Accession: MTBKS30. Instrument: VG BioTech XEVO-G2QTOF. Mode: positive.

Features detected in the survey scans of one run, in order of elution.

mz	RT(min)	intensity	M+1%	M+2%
145.930	0.05	5.5e2	-	-
145.926	0.07	3.4e2	-	-
159.969	0.07	4.1e2	-	-
143.958	0.07	4.1e2	-	-
182.962	0.07	3.6e2	-	-
139.964	0.11	3.3e2	16	-
142.962	0.13	3.5e2	-	-
159.965	0.14	5.4e2	-	-
143.959	0.15	5.3e2	-	-
182.985	0.16	5.5e2	-	-
145.929	0.17	4.5e2	-	-
107.950	0.18	3.3e2	-	-
113.963	0.18	7.6e2	-	-
159.966	0.18	5.5e2	-	-
143.961	0.18	3.5e2	-	-
182.986	0.19	4.3e2	-	-
158.002	0.19	3.7e2	-	-
163.940	0.20	5.2e2	-	-
143.958	0.20	4.0e2	-	-
182.984	0.21	5.2e2	-	-
142.962	0.21	4.0e2	-	-
145.929	0.24	3.3e2	-	-
142.960	0.25	4.6e2	-	-
97.968	0.25	3.6e2	11	-
139.962	0.26	3.5e2	-	-
118.942	0.28	6.3e2	-	-
143.958	0.29	3.7e2	-	-
159.966	0.30	4.6e2	-	-
182.984	0.30	5.6e2	-	-
143.957	0.30	3.6e2	-	-
143.960	0.31	4.7e2	-	-
145.931	0.31	3.3e2	-	-
128.950	0.31	9.0e2	-	-
142.960	0.31	3.9e2	-	-
107.951	0.35	3.7e2	-	-
118.944	0.35	4.9e2	-	-
145.929	0.35	4.3e2	-	-
159.964	0.35	4.2e2	-	-
143.959	0.36	5.1e2	-	-
97.968	0.36	3.9e2	-	-
143.956	0.38	3.8e2	-	-
158.004	0.41	3.4e2	-	-
118.946	0.41	4.4e2	-	-
97.968	0.41	3.3e2	-	-
145.932	0.42	4.4e2	-	-
163.940	0.42	5.3e2	-	-
96.961	0.42	3.6e2	-	-
163.942	0.44	6.5e2	-	-
139.963	0.46	3.8e2	-	-
145.931	0.46	3.6e2	-	-
142.961	0.46	3.6e2	-	-
182.988	0.48	5.1e2	-	-
97.969	0.49	3.4e2	-	-
118.943	0.49	7.2e2	-	-
163.940	0.49	5.6e2	-	-
143.959	0.51	4.6e2	-	-
163.942	0.56	4.5e2	-	-
184.983	0.56	3.4e2	-	-
107.951	0.56	4.1e2	-	-
163.940	0.58	4.7e2	-	-
107.948	0.58	3.6e2	-	-
145.929	0.59	5.0e2	-	-
142.962	0.61	3.3e2	-	-
159.965	0.63	3.7e2	-	-
97.968	0.63	3.4e2	-	-
143.956	0.64	3.8e2	-	-
159.968	0.65	4.3e2	-	-
145.931	0.65	3.8e2	-	-
182.984	0.65	3.5e2	-	-
117.934	0.66	4.2e2	-	-
118.939	0.67	4.1e2	-	-
113.961	0.69	3.6e2	-	-
232.919	0.71	3.5e2	-	-
299.888	0.71	3.6e2	-	-
115.990	0.71	5.2e2	-	-
298.937	0.72	4.9e2	-	-
204.967	0.72	5.7e2	-	-
255.939	0.72	3.5e2	-	-
314.953	0.72	7.8e2	-	-
272.943	0.72	5.1e2	-	-
753.867	0.72	4.1e2	-	-
613.884	0.72	3.8e2	-	-
468.909	0.73	4.8e2	-	-
497.921	0.73	5.5e2	-	-
230.964	0.73	3.3e2	-	-
413.872	0.73	7.7e2	-	-
585.900	0.73	7.4e2	38	36
868.856	0.73	3.7e2	-	-
644.886	0.73	6.2e2	-	-
288.957	0.74	9.2e2	-	-
240.952	0.74	7.6e2	-	-
423.954	0.74	6.5e2	-	-
271.956	0.74	4.5e2	-	-
413.867	0.74	3.8e2	-	-
741.364	0.74	3.4e2	-	-
527.905	0.74	8.4e2	-	-
66.016	0.74	4.6e2	-	-
158.009	0.74	3.9e2	-	-
537.882	0.74	3.9e2	-	-
926.335	0.74	3.2e2	-	-
499.909	0.74	7.7e2	-	-
470.909	0.74	7.6e2	-	-
755.861	0.74	8.0e2	47	34
413.925	0.74	7.3e2	-	-
697.877	0.74	7.0e2	43	-
984.818	0.74	4.2e2	-	-
812.369	0.74	3.7e2	-	-
755.361	0.74	3.4e2	-	-
554.903	0.74	3.2e2	-	-
186.957	0.74	5.6e2	-	-
728.871	0.74	4.7e2	-	-
697.376	0.74	4.1e2	-	-
724.873	0.74	3.9e2	-	-
752.871	0.74	3.5e2	-	-
784.860	0.74	3.4e2	-	-
94.545	0.74	3.3e2	-	-
684.372	0.74	3.2e2	-	-
698.873	0.75	6.8e2	-	-
100.024	0.75	6.6e2	-	-
812.854	0.75	6.2e2	61	-
414.921	0.75	6.0e2	-	-
870.826	0.75	5.6e2	-	-
267.015	0.75	4.8e2	-	-
654.873	0.75	3.9e2	-	-
400.934	0.75	3.5e2	-	-
453.901	0.75	6.7e2	-	-
198.940	0.75	5.8e2	-	-
699.876	0.75	5.5e2	-	-
123.040	0.75	4.8e2	-	-
242.953	0.75	4.8e2	-	-
725.880	0.75	4.2e2	-	-
856.842	0.75	3.8e2	-	-
925.817	0.75	3.7e2	-	-
423.959	0.75	6.3e2	-	-
83.037	0.75	4.9e2	-	-
753.882	0.75	4.6e2	-	-
841.837	0.75	4.6e2	-	-
424.958	0.75	4.1e2	-	-
254.941	0.75	4.0e2	-	-
583.399	0.75	4.0e2	-	-
927.819	0.75	3.6e2	-	-
810.847	0.75	3.4e2	-	-
840.851	0.75	6.9e2	67	-
272.946	0.75	6.8e2	-	-
912.832	0.75	5.2e2	-	-
812.350	0.75	4.6e2	81	-
615.883	0.75	4.4e2	-	-
797.856	0.75	4.0e2	93	-
357.929	0.75	3.8e2	-	-
785.853	0.75	3.8e2	-	-
839.857	0.75	3.7e2	-	-
911.828	0.75	3.4e2	-	-
740.873	0.75	3.3e2	-	-
500.911	0.75	3.3e2	-	-
783.357	0.75	3.2e2	77	-
869.842	0.75	8.8e2	84	-
355.933	0.75	7.7e2	-	-
113.009	0.75	7.4e2	-	-
854.835	0.75	7.0e2	-	-
186.960	0.75	6.0e2	-	-
74.531	0.75	5.5e2	-	-
537.889	0.75	5.3e2	-	-
811.864	0.75	4.7e2	-	-
670.883	0.75	4.2e2	-	-
83.015	0.75	4.1e2	-	-
338.922	0.75	3.3e2	-	-
243.999	0.76	9.2e2	-	-
983.827	0.76	5.8e2	-	-
337.970	0.76	5.0e2	-	-
536.891	0.76	4.9e2	-	-
812.841	0.76	4.6e2	65	-
754.843	0.76	4.2e2	-	-
471.913	0.76	3.8e2	-	-
954.836	0.76	3.6e2	-	-
752.852	0.76	3.6e2	-	-
529.895	0.76	3.4e2	-	-
741.875	0.76	3.2e2	-	-
106.004	0.76	8.0e2	-	-
287.959	0.76	7.6e2	-	-
868.850	0.76	7.2e2	56	-
753.854	0.76	5.9e2	-	-
811.852	0.76	5.2e2	-	-
315.955	0.76	5.2e2	-	-
263.930	0.76	4.8e2	-	-
70.980	0.76	4.2e2	-	-
83.536	0.76	3.8e2	-	-
856.347	0.76	3.7e2	-	-
913.336	0.76	3.7e2	-	-
928.831	0.76	4.7e2	-	-
242.951	0.76	4.2e2	-	-
357.935	0.76	4.0e2	-	-
855.351	0.76	3.6e2	-	-
555.903	0.76	3.6e2	-	-
131.021	0.76	3.4e2	-	-
699.863	0.76	3.2e2	-	-
969.822	0.76	3.2e2	-	-
499.905	0.76	5.8e2	-	-
186.956	0.76	5.5e2	-	-
870.341	0.76	5.4e2	-	-
698.376	0.76	5.2e2	-	-
